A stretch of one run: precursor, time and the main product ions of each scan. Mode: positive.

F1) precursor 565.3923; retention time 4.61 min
m/z:89.058; height:16 | m/z:102.063; height:5 | m/z:113.058; height:4 | m/z:124.077; height:5 | m/z:133.084; height:4
m/z:144.073; height:5 | m/z:177.112; height:7 | m/z:427.213; height:7 | m/z:494.346; height:4 | m/z:565.395; height:100

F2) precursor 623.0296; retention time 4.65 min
m/z:351.960; height:8 | m/z:393.970; height:13 | m/z:413.977; height:12 | m/z:455.988; height:12 | m/z:475.992; height:19
m/z:477.987; height:40 | m/z:540.005; height:85 | m/z:541.010; height:10 | m/z:558.018; height:22 | m/z:623.031; height:100

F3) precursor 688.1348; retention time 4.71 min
m/z:89.058; height:61 | m/z:117.088; height:17 | m/z:124.078; height:35 | m/z:133.083; height:100 | m/z:146.092; height:21
m/z:155.097; height:15 | m/z:177.110; height:52 | m/z:188.102; height:15 | m/z:190.116; height:16 | m/z:221.137; height:18

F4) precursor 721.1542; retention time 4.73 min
m/z:89.059; height:74 | m/z:124.078; height:29 | m/z:133.084; height:100 | m/z:146.090; height:22 | m/z:155.096; height:23
m/z:168.104; height:19 | m/z:177.109; height:68 | m/z:188.102; height:20 | m/z:199.121; height:26 | m/z:221.133; height:32

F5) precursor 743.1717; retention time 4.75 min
m/z:89.058; height:47 | m/z:102.066; height:32 | m/z:133.083; height:100 | m/z:146.091; height:35 | m/z:155.096; height:31
m/z:166.086; height:17 | m/z:177.109; height:66 | m/z:188.098; height:19 | m/z:221.136; height:34 | m/z:265.163; height:23

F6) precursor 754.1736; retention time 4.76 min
m/z:89.058; height:59 | m/z:102.065; height:21 | m/z:124.078; height:40 | m/z:133.083; height:100 | m/z:155.096; height:21
m/z:166.087; height:32 | m/z:177.109; height:60 | m/z:188.101; height:26 | m/z:210.114; height:32 | m/z:265.162; height:22

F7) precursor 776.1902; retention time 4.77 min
m/z:89.059; height:33 | m/z:102.066; height:19 | m/z:124.080; height:30 | m/z:133.083; height:100 | m/z:146.091; height:39
m/z:166.089; height:26 | m/z:175.095; height:21 | m/z:177.109; height:78 | m/z:188.100; height:20 | m/z:221.135; height:28

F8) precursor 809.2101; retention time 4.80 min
m/z:89.058; height:62 | m/z:124.078; height:28 | m/z:133.084; height:100 | m/z:144.075; height:20 | m/z:146.091; height:22
m/z:155.097; height:27 | m/z:177.109; height:90 | m/z:188.102; height:26 | m/z:221.135; height:62 | m/z:232.127; height:24

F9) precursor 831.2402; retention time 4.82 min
m/z:87.041; height:22 | m/z:89.057; height:36 | m/z:102.066; height:27 | m/z:133.084; height:100 | m/z:144.073; height:21
m/z:146.091; height:21 | m/z:155.097; height:40 | m/z:177.111; height:67 | m/z:199.122; height:20 | m/z:221.136; height:35

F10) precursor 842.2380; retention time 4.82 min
m/z:89.058; height:52 | m/z:124.077; height:27 | m/z:133.083; height:100 | m/z:146.090; height:22 | m/z:155.096; height:17
m/z:177.110; height:71 | m/z:221.133; height:38 | m/z:265.167; height:15 | m/z:431.276; height:39 | m/z:432.275; height:17

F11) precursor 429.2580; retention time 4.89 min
m/z:121.098; height:5 | m/z:146.028; height:4 | m/z:161.129; height:7 | m/z:270.189; height:5 | m/z:335.232; height:5
m/z:353.241; height:16 | m/z:409.199; height:8 | m/z:414.331; height:6 | m/z:427.199; height:12 | m/z:429.254; height:100

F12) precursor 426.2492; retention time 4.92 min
m/z:260.216; height:23 | m/z:265.154; height:23 | m/z:353.242; height:53 | m/z:354.254; height:21 | m/z:355.252; height:31
m/z:371.253; height:100 | m/z:373.282; height:45 | m/z:389.266; height:59 | m/z:390.261; height:21 | m/z:410.175; height:22

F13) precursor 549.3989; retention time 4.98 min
m/z:87.042; height:7 | m/z:133.082; height:12 | m/z:165.794; height:9 | m/z:189.045; height:9 | m/z:395.230; height:6
m/z:403.212; height:11 | m/z:496.364; height:7 | m/z:547.350; height:6 | m/z:547.381; height:8 | m/z:549.400; height:100

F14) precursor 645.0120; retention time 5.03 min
m/z:89.060; height:100 | m/z:124.081; height:50 | m/z:133.082; height:57 | m/z:168.103; height:48 | m/z:329.118; height:39
m/z:499.070; height:29 | m/z:522.179; height:40 | m/z:535.216; height:34 | m/z:535.783; height:33 | m/z:588.197; height:30

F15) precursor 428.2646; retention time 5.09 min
m/z:95.088; height:23 | m/z:247.166; height:27 | m/z:303.233; height:31 | m/z:337.242; height:22 | m/z:353.244; height:25
m/z:355.265; height:100 | m/z:371.261; height:37 | m/z:373.272; height:70 | m/z:374.274; height:42 | m/z:375.280; height:44

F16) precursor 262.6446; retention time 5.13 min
m/z:93.069; height:16 | m/z:184.090; height:15 | m/z:191.099; height:22 | m/z:196.097; height:17 | m/z:199.063; height:13
m/z:205.103; height:43 | m/z:214.109; height:88 | m/z:223.114; height:100 | m/z:232.119; height:97 | m/z:241.125; height:36

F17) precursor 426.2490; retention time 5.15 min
m/z:271.168; height:11 | m/z:335.235; height:37 | m/z:353.246; height:100 | m/z:354.250; height:31 | m/z:371.256; height:41
m/z:372.259; height:11 | m/z:389.266; height:11 | m/z:408.240; height:13 | m/z:409.204; height:10 | m/z:426.250; height:11

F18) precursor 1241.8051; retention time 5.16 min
m/z:408.287; height:3 | m/z:429.260; height:58 | m/z:430.263; height:16 | m/z:447.269; height:5 | m/z:629.386; height:7
m/z:834.532; height:3 | m/z:835.537; height:100 | m/z:836.540; height:59 | m/z:837.541; height:16 | m/z:838.533; height:3

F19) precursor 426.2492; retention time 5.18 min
m/z:245.150; height:9 | m/z:335.235; height:38 | m/z:336.238; height:14 | m/z:353.246; height:100 | m/z:354.250; height:29
m/z:371.254; height:40 | m/z:372.258; height:8 | m/z:389.266; height:12 | m/z:408.237; height:20 | m/z:426.253; height:9

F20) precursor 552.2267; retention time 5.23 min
m/z:395.225; height:25 | m/z:413.234; height:96 | m/z:414.235; height:25 | m/z:431.241; height:55 | m/z:449.259; height:35
m/z:493.191; height:66 | m/z:494.193; height:31 | m/z:511.205; height:100 | m/z:512.202; height:24 | m/z:529.215; height:58

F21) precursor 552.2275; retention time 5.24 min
m/z:395.226; height:40 | m/z:413.236; height:100 | m/z:414.239; height:20 | m/z:431.242; height:34 | m/z:449.251; height:22
m/z:493.189; height:54 | m/z:494.191; height:12 | m/z:511.201; height:63 | m/z:512.210; height:13 | m/z:529.213; height:55

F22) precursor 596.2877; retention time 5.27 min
m/z:133.082; height:7 | m/z:413.240; height:10 | m/z:431.248; height:8 | m/z:493.190; height:9 | m/z:511.208; height:16
m/z:512.203; height:5 | m/z:529.218; height:15 | m/z:530.217; height:8 | m/z:594.347; height:14 | m/z:596.292; height:100

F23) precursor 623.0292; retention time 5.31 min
m/z:393.970; height:15 | m/z:413.975; height:9 | m/z:415.970; height:13 | m/z:455.989; height:9 | m/z:475.990; height:18
m/z:477.988; height:31 | m/z:540.006; height:75 | m/z:541.010; height:10 | m/z:558.017; height:31 | m/z:623.032; height:100

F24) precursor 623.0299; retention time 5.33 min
m/z:331.955; height:8 | m/z:393.968; height:14 | m/z:413.977; height:10 | m/z:455.986; height:17 | m/z:475.992; height:21
m/z:477.991; height:33 | m/z:540.006; height:78 | m/z:541.010; height:9 | m/z:558.017; height:27 | m/z:623.031; height:100

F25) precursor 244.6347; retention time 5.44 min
m/z:97.965; height:26 | m/z:105.068; height:35 | m/z:107.083; height:35 | m/z:169.068; height:28 | m/z:170.074; height:35
m/z:197.105; height:41 | m/z:206.111; height:50 | m/z:215.116; height:30 | m/z:224.122; height:100 | m/z:233.126; height:39

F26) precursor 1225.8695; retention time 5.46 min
m/z:355.262; height:9 | m/z:373.272; height:38 | m/z:374.275; height:9 | m/z:391.283; height:6 | m/z:799.571; height:10
m/z:800.577; height:6 | m/z:817.584; height:100 | m/z:818.587; height:54 | m/z:819.590; height:14 | m/z:820.595; height:2

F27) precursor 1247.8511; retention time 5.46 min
m/z:429.258; height:4 | m/z:431.275; height:23 | m/z:432.279; height:5 | m/z:817.583; height:4 | m/z:818.588; height:4
m/z:837.551; height:4 | m/z:839.565; height:100 | m/z:840.569; height:49 | m/z:841.573; height:13 | m/z:842.573; height:3

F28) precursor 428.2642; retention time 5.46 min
m/z:199.146; height:2 | m/z:213.161; height:2 | m/z:245.150; height:4 | m/z:319.242; height:2 | m/z:337.251; height:3
m/z:355.261; height:100 | m/z:356.265; height:27 | m/z:357.269; height:3 | m/z:373.272; height:7 | m/z:411.218; height:2

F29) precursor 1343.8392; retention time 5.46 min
m/z:431.277; height:2 | m/z:837.547; height:4 | m/z:839.567; height:100 | m/z:840.569; height:47 | m/z:841.572; height:13
m/z:842.576; height:3

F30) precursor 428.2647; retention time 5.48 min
m/z:213.163; height:3 | m/z:227.179; height:2 | m/z:245.154; height:5 | m/z:247.166; height:2 | m/z:337.250; height:3
m/z:355.260; height:100 | m/z:356.263; height:26 | m/z:357.265; height:3 | m/z:373.270; height:7 | m/z:374.273; height:3

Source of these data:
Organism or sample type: Homo sapiens
Acquired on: maXis
Preparation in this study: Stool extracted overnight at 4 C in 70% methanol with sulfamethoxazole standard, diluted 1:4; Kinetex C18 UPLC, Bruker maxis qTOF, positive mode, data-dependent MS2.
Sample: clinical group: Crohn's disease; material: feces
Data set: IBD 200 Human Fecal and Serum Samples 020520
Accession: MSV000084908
